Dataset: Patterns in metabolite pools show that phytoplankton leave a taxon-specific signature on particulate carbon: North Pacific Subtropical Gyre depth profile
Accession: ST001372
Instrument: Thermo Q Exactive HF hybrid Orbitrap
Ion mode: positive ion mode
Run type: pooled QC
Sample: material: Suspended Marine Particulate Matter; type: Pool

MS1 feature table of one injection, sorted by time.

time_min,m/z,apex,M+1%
10.96,100.113,2.3e5,-
10.96,164.136,5.3e4,-
10.96,123.046,4.1e4,-
10.97,297.243,3.8e4,-
10.98,394.353,2.1e5,20
10.98,377.327,9.7e4,26
10.98,399.309,9.6e4,28
10.98,339.309,6.3e4,24
10.98,788.538,4.2e4,43
10.98,350.327,8.9e4,24
10.98,105.045,5.8e4,-
10.98,123.046,4.2e4,-
10.99,355.282,1.4e5,18
10.99,156.991,9.6e4,-
10.99,95.044,6.5e4,-
11.02,519.220,8.7e4,26
11.02,130.035,4.1e4,-
11.02,131.035,4.0e4,-
11.03,199.988,2.6e5,5
11.03,95.050,1.3e5,-
11.03,192.062,8.6e4,-
11.06,223.989,2.1e5,-
11.07,111.021,2.5e5,-
11.07,91.030,6.0e4,-
11.07,164.067,4.2e5,-
11.11,91.030,6.3e4,-
11.11,188.564,5.3e4,-
11.12,111.021,2.5e5,-
11.12,197.020,5.2e4,-
11.12,130.534,3.4e5,-
11.12,131.035,4.0e4,-
11.13,143.061,5.9e4,-
11.13,181.015,4.5e4,-
11.14,123.046,4.4e4,-
11.14,91.030,5.9e4,-
11.16,127.039,1.1e5,-
11.18,216.096,4.2e4,-
11.19,166.065,5.7e4,15
11.21,111.021,2.3e5,-
11.22,91.030,5.8e4,-
11.24,299.258,7.0e4,23
11.24,165.068,5.0e4,-
11.28,496.422,7.9e4,29
11.29,91.030,6.2e4,-
11.30,452.395,1.6e5,32
11.30,457.351,1.0e5,23
11.30,435.369,4.9e4,22
11.34,413.324,9.4e4,26
11.34,123.046,4.4e4,-
11.34,408.369,1.8e5,24
11.34,391.342,8.1e4,26
11.35,95.050,6.4e4,-
11.35,94.546,5.2e4,-
11.36,364.342,4.0e4,28
11.37,369.298,5.6e4,26
11.37,353.324,4.1e4,22
11.38,94.546,4.6e4,-
11.46,94.546,4.3e4,-
11.49,123.046,4.2e4,-
11.50,111.021,2.4e5,-
11.51,554.427,4.0e4,-
11.52,111.021,2.3e5,-
11.53,94.546,5.0e4,-
11.53,95.050,7.0e4,-
11.54,510.401,4.2e4,28
11.55,123.046,4.2e4,-
11.58,95.050,8.7e4,-
11.62,216.096,4.3e4,-
11.64,123.046,4.1e4,-
11.65,91.030,6.5e4,-
11.66,94.546,4.6e4,-
11.67,422.348,3.8e4,-
11.68,256.264,1.9e5,17
11.70,317.314,5.3e4,-
11.70,284.295,5.2e4,22
11.72,94.547,4.1e4,-
11.73,111.021,2.1e5,-
11.77,94.546,4.8e4,-
11.78,284.331,5.2e4,26
11.80,476.280,2.2e5,20
11.80,441.243,2.0e5,19
11.80,504.311,8.8e4,24
11.80,481.235,6.4e4,24
11.80,459.253,5.1e4,23
11.83,95.050,5.3e4,-
11.86,94.546,5.1e4,-
11.87,95.050,6.2e4,-
11.88,111.021,2.1e5,-
11.88,131.534,1.5e5,-
11.88,519.370,4.1e4,58
11.90,409.314,4.5e5,23
11.90,425.288,2.4e5,25
11.90,420.332,1.2e5,23
11.90,171.138,9.9e4,10
11.90,403.306,6.5e4,22
11.90,94.547,4.4e4,-
11.94,91.030,6.4e4,-
11.95,270.316,6.1e4,19
11.98,91.030,6.0e4,-
11.99,131.035,3.9e4,-
12.00,94.546,4.6e4,-
12.00,123.046,4.4e4,-
12.03,111.021,2.1e5,-
12.06,548.391,6.0e4,60
12.07,130.522,5.2e4,-
12.09,94.546,4.6e4,-
12.12,593.367,5.9e4,32
12.18,430.390,4.9e4,21
12.18,95.050,4.9e4,-
12.19,213.983,4.5e5,-
12.24,577.412,6.5e4,75
12.24,95.050,4.6e4,-
12.27,271.275,2.9e5,18
12.28,132.531,6.1e4,-
12.33,94.546,4.8e4,-
12.37,156.991,6.8e4,-
12.38,284.295,1.0e5,20
12.38,169.141,9.7e4,10
12.38,95.050,5.9e4,-
12.38,140.011,4.4e4,-
12.40,606.433,7.3e4,69
12.43,94.547,4.5e4,-
12.44,216.096,4.9e4,-
12.44,94.046,3.7e5,-
12.47,95.050,5.1e4,-
12.54,95.050,4.8e4,-
12.54,626.940,4.3e4,56
12.54,635.454,7.4e4,69
12.54,554.177,5.0e4,42
12.56,94.546,5.1e4,-
12.58,156.991,6.5e4,-
12.61,215.980,1.4e5,-
12.61,95.050,4.6e4,-
12.65,95.050,4.1e4,-
12.68,655.961,4.0e4,75
12.69,664.475,7.4e4,68
12.71,94.546,4.5e4,-
12.73,384.348,2.1e5,24
12.73,338.342,1.7e5,25
12.77,156.991,6.3e4,-
12.79,94.546,4.1e4,-
12.82,693.496,6.2e4,86
12.85,111.021,1.7e5,-
12.85,95.050,3.8e4,-
12.87,94.547,4.5e4,-
12.94,722.517,7.0e4,63
12.94,156.991,6.3e4,-
12.95,371.316,8.4e4,19
12.96,131.035,3.9e4,-
12.98,94.547,4.2e4,-
13.04,156.991,5.3e4,-
13.05,94.546,5.2e4,-
13.07,751.537,5.9e4,87
13.12,111.021,1.6e5,-
13.13,156.991,5.4e4,-
13.15,94.547,4.2e4,-
13.16,780.558,4.5e4,92
13.16,628.196,4.2e4,49
13.18,156.991,5.1e4,-
13.18,94.546,4.1e4,-
13.25,111.021,1.4e5,-
13.28,809.580,4.2e4,99
13.30,156.991,5.1e4,-
13.31,111.021,1.6e5,-
13.35,156.991,4.8e4,-
13.36,216.096,4.1e4,-
13.43,156.991,4.8e4,-
13.44,205.017,1.2e5,-
13.45,216.095,3.8e4,-
13.47,94.546,4.1e4,-
13.51,419.316,4.6e4,29
13.53,156.991,4.4e4,-
13.55,111.021,1.5e5,-
13.55,91.030,7.9e4,-
13.60,435.411,2.0e5,31
13.60,156.991,4.4e4,-
13.68,94.547,4.1e4,-
13.71,156.991,4.5e4,-
13.71,111.021,1.4e5,-
13.81,477.294,5.7e4,26
13.89,94.546,4.5e4,-
13.89,531.409,1.0e5,31
13.89,448.351,5.2e4,15
13.91,156.991,4.3e4,-
13.91,216.096,4.3e4,-
13.95,216.096,4.2e4,-
13.97,111.021,1.3e5,-
13.97,156.991,3.8e4,-
13.98,94.546,3.8e4,-
14.04,94.547,4.0e4,-
14.05,394.405,4.1e4,32
14.05,509.505,4.0e4,32
14.10,368.426,1.1e5,31
14.15,111.021,1.2e5,-
14.18,453.422,1.4e5,36
14.18,434.405,7.5e4,-
14.21,111.021,1.2e5,-
14.30,111.021,1.2e5,-
14.30,536.166,6.6e4,37
14.37,111.021,1.1e5,-
14.41,111.021,1.0e5,-
14.43,543.544,1.1e5,32
14.43,559.518,8.2e4,37
14.43,582.594,5.7e4,40
14.44,111.021,1.0e5,-
14.57,94.546,3.8e4,-
14.59,111.021,9.7e4,-
14.64,216.096,4.1e4,-
14.64,520.437,4.1e4,32
14.65,515.414,4.7e4,35
14.72,111.021,9.8e4,-
14.77,610.185,4.0e4,45
14.79,610.625,6.2e4,37
14.80,571.576,9.5e4,41
14.80,587.549,8.6e4,34
14.86,111.021,8.6e4,-
14.91,663.454,3.0e5,47
14.91,680.481,6.2e4,46
14.92,708.512,1.1e5,49
14.98,111.021,8.6e4,-
15.00,182.033,7.8e4,-
15.14,593.599,1.5e5,44
15.30,216.096,4.2e4,-
15.31,92.038,1.4e5,-
15.36,105.045,7.4e4,-
16.81,101.071,3.4e5,-
16.81,102.128,3.9e4,-
17.03,247.167,4.5e4,-
17.15,104.108,8.2e4,5
17.22,123.092,5.4e4,-
17.26,225.196,7.3e4,-
17.64,210.088,3.8e4,-
17.64,114.559,8.7e4,-
17.70,200.147,2.0e5,-
17.71,131.534,1.6e5,-
17.71,111.021,1.3e5,-
17.71,109.023,5.7e4,-
17.72,130.534,2.0e5,-
17.73,205.017,1.6e5,8
17.73,139.988,6.3e4,-
17.74,112.018,5.5e4,-
17.75,132.531,6.4e4,-
17.75,110.522,7.8e4,-
17.78,162.043,2.6e5,5
17.81,94.066,2.1e5,-
17.84,181.015,5.3e4,-
17.86,249.111,5.6e4,-
17.89,309.131,3.9e4,-
17.95,387.199,4.8e4,-
17.96,144.982,3.2e5,-
17.96,146.980,1.4e5,-
17.98,210.059,4.4e4,-
17.99,113.054,2.2e5,-
